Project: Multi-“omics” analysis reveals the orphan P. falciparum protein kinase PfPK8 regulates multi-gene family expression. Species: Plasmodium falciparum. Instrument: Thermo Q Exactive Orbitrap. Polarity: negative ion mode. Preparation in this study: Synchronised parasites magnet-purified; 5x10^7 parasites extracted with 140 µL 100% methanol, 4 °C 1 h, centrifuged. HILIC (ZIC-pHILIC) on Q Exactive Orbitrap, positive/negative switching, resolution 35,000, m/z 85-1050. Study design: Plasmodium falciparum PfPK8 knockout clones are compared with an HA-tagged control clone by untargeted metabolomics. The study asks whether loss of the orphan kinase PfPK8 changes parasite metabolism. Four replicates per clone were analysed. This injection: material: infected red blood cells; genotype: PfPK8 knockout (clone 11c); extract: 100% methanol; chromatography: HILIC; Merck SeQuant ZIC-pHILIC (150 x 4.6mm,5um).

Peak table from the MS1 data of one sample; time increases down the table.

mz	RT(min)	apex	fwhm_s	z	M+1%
114.020	15.13	1.9e5	15	-	-
564.123	15.13	1.7e5	10	1	23
777.105	15.13	1.0e5	10	-	-
537.099	15.13	1.0e5	10	-	-
917.166	15.13	9.5e4	8	-	-
677.159	15.13	8.1e4	10	-	-
530.105	15.13	8.0e4	17	-	-
259.141	15.13	7.0e4	11	-	-
101.032	15.13	6.1e4	9	-	-
256.130	15.13	5.2e4	11	-	-
167.997	15.13	5.0e4	12	-	-
563.140	15.13	4.9e4	11	-	-
313.081	15.14	4.1e5	11	1	11
185.093	15.14	2.2e5	14	-	-
681.419	15.14	2.1e5	18	1	43
598.353	15.14	1.8e5	16	-	-
145.033	15.14	1.2e5	11	-	-
419.142	15.14	1.1e5	10	-	-
399.081	15.14	8.8e4	9	-	-
625.035	15.14	8.4e4	8	-	-
101.017	15.14	8.2e4	6	-	-
137.991	15.14	7.4e4	11	-	-
682.080	15.14	5.9e4	9	3	150
328.080	15.14	5.8e4	18	-	-
201.113	15.14	5.0e4	17	-	-
298.970	15.14	5.0e4	11	-	-
211.072	15.14	4.9e4	6	-	-
717.190	15.16	2.5e5	11	1	35
274.141	15.16	2.5e5	14	1	23
335.073	15.16	2.0e5	9	-	-
765.098	15.16	8.6e4	9	-	-
219.175	15.16	8.2e4	39	-	-
269.248	15.16	6.5e4	22	-	-
707.055	15.16	6.2e4	10	-	-
247.049	15.16	5.6e4	11	-	-
670.166	15.16	5.5e4	14	-	-
259.057	15.16	5.2e4	13	-	-
619.153	15.17	2.8e5	11	1	24
633.122	15.17	1.8e5	11	1	27
173.016	15.17	1.3e5	11	-	-
